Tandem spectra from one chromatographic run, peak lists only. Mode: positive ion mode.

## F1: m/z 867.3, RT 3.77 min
{157.1 : 6%, 227.1 : 6%, 356.9 : 7%, 362.9 : 6%, 423.1 : 6%, 437.2 : 6%, 452.1 : 9%, 453.2 : 100%, 453.8 : 5%, 454.2 : 28%, 455.2 : 15%, 456.2 : 5%, 505.2 : 6%, 512.8 : 6%, 586.1 : 6%, 607.1 : 6%, 620.8 : 6%, 663.1 : 7%, 712.9 : 6%, 732.9 : 7%, 745.0 : 5%, 760.8 : 8%, 765.0 : 5%, 766.4 : 5%, 775.2 : 8%, 775.8 : 5%, 785.4 : 6%, 787.4 : 7%}

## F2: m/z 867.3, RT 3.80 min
{285.0 : 6%, 326.9 : 5%, 354.2 : 4%, 359.0 : 7%, 400.9 : 5%, 437.2 : 5%, 449.2 : 4%, 453.2 : 100%, 453.2 : 4%, 453.3 : 4%, 454.2 : 14%, 455.2 : 12%, 456.2 : 9%, 545.1 : 6%, 557.3 : 5%, 561.0 : 5%, 573.5 : 5%, 617.1 : 5%, 630.7 : 5%, 661.7 : 4%, 692.3 : 7%, 752.9 : 5%, 757.0 : 6%, 761.4 : 4%, 785.6 : 6%, 809.1 : 5%, 851.4 : 4%}

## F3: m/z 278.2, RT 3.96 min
{51.3 : 4%, 126.2 : 4%, 138.5 : 5%, 140.1 : 4%, 156.0 : 4%, 159.1 : 5%, 173.2 : 4%, 179.0 : 5%, 191.1 : 4%, 194.9 : 4%, 198.0 : 4%, 200.0 : 4%, 200.0 : 3%, 203.0 : 4%, 210.9 : 3%, 213.0 : 3%, 219.0 : 4%, 223.5 : 5%, 224.1 : 4%, 232.1 : 3%, 236.0 : 4%, 248.2 : 6%, 261.1 : 4%, 263.2 : 4%, 264.2 : 4%, 276.2 : 4%, 278.2 : 5%, 278.2 : 100%}

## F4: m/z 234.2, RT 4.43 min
{101.9 : 5%, 105.0 : 16%, 118.6 : 6%, 122.1 : 6%, 123.1 : 6%, 128.1 : 5%, 135.1 : 9%, 135.5 : 7%, 144.0 : 8%, 160.2 : 6%, 178.1 : 15%, 192.9 : 5%, 194.1 : 8%, 198.1 : 9%, 203.1 : 9%, 214.9 : 6%, 221.6 : 7%, 233.9 : 5%, 234.1 : 6%, 234.2 : 100%}

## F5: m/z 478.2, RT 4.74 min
{142.9 : 7%, 185.1 : 7%, 191.3 : 7%, 207.1 : 7%, 268.1 : 6%, 297.9 : 7%, 298.5 : 7%, 312.0 : 7%, 316.1 : 7%, 328.0 : 6%, 329.1 : 9%, 344.9 : 7%, 345.1 : 7%, 373.1 : 7%, 377.8 : 7%, 397.2 : 8%, 402.0 : 8%, 405.9 : 9%, 411.2 : 6%, 416.5 : 8%, 430.5 : 8%, 434.9 : 8%, 435.3 : 8%, 437.2 : 8%, 476.3 : 7%, 476.3 : 10%, 478.2 : 8%, 478.2 : 100%}

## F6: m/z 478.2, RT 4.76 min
{112.0 : 6%, 160.0 : 7%, 162.7 : 8%, 165.1 : 9%, 204.9 : 5%, 222.2 : 6%, 235.1 : 5%, 237.9 : 7%, 262.6 : 8%, 279.1 : 6%, 280.4 : 6%, 288.9 : 6%, 309.1 : 5%, 324.9 : 5%, 330.2 : 5%, 338.9 : 6%, 340.9 : 6%, 359.0 : 6%, 388.3 : 5%, 403.9 : 6%, 404.2 : 5%, 431.9 : 5%, 439.3 : 6%, 446.2 : 5%, 451.9 : 6%, 476.2 : 6%, 476.3 : 5%, 478.2 : 100%}

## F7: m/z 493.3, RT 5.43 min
{99.0 : 7%, 125.6 : 7%, 147.5 : 9%, 155.1 : 8%, 174.0 : 6%, 200.9 : 6%, 230.1 : 8%, 243.1 : 5%, 276.3 : 6%, 288.9 : 5%, 325.4 : 9%, 339.9 : 6%, 347.0 : 6%, 373.1 : 7%, 381.2 : 9%, 383.2 : 8%, 385.0 : 7%, 394.2 : 7%, 419.2 : 6%, 424.9 : 6%, 437.5 : 6%, 438.0 : 6%, 442.2 : 5%, 485.5 : 6%, 486.2 : 6%, 490.3 : 6%, 490.8 : 6%, 493.3 : 100%}

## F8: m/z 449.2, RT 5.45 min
{71.7 : 4%, 164.2 : 3%, 227.3 : 3%, 228.0 : 3%, 242.9 : 3%, 243.1 : 3%, 250.2 : 4%, 294.9 : 3%, 299.2 : 3%, 317.1 : 4%, 332.8 : 3%, 337.2 : 5%, 366.1 : 4%, 367.2 : 3%, 371.9 : 3%, 383.2 : 4%, 401.2 : 3%, 401.7 : 3%, 407.2 : 4%, 418.0 : 3%, 420.2 : 3%, 421.2 : 3%, 424.2 : 4%, 443.1 : 3%, 447.3 : 3%, 449.1 : 3%, 449.2 : 3%, 449.3 : 100%}

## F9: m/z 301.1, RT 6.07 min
{105.1 : 8%, 167.1 : 8%, 185.1 : 11%, 202.2 : 11%, 232.9 : 8%, 245.1 : 10%, 246.1 : 9%, 253.1 : 12%, 260.3 : 8%, 264.2 : 7%, 273.1 : 8%, 279.0 : 9%, 283.3 : 8%, 284.3 : 9%, 289.5 : 11%, 298.2 : 7%, 299.1 : 9%, 299.2 : 9%, 301.1 : 8%, 301.1 : 100%}

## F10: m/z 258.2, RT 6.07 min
{117.0 : 9%, 121.7 : 10%, 124.5 : 11%, 137.1 : 8%, 152.5 : 6%, 158.9 : 6%, 181.0 : 9%, 185.5 : 8%, 186.2 : 7%, 187.1 : 6%, 189.2 : 8%, 197.0 : 7%, 199.0 : 6%, 213.8 : 7%, 219.1 : 7%, 229.0 : 8%, 256.3 : 5%, 256.3 : 30%, 258.3 : 100%}

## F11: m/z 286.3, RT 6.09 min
{109.1 : 6%, 122.1 : 7%, 129.1 : 7%, 156.0 : 7%, 169.2 : 6%, 171.0 : 6%, 180.1 : 8%, 199.0 : 7%, 211.2 : 6%, 220.1 : 8%, 220.9 : 10%, 227.5 : 5%, 243.9 : 6%, 247.2 : 6%, 260.0 : 8%, 263.9 : 6%, 266.2 : 6%, 268.3 : 6%, 284.3 : 12%, 286.3 : 100%, 286.4 : 7%}

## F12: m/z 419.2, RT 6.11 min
{148.1 : 2%, 153.1 : 2%, 157.0 : 2%, 173.1 : 2%, 189.6 : 2%, 199.1 : 2%, 208.6 : 2%, 216.9 : 2%, 240.9 : 3%, 280.9 : 2%, 293.1 : 3%, 311.3 : 2%, 334.2 : 2%, 343.2 : 2%, 350.4 : 2%, 353.1 : 2%, 355.2 : 2%, 362.5 : 2%, 378.5 : 3%, 379.9 : 2%, 381.2 : 3%, 390.0 : 3%, 399.8 : 2%, 407.9 : 2%, 417.2 : 2%, 417.3 : 6%, 419.2 : 14%, 419.3 : 100%}

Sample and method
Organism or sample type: Cyanobacteria
MS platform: maXis
Preparation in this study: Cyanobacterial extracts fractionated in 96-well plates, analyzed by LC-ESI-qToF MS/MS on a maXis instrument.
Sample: method: LC-ESI-qToF MS/MS, maXis
Project: Cyanobacteria
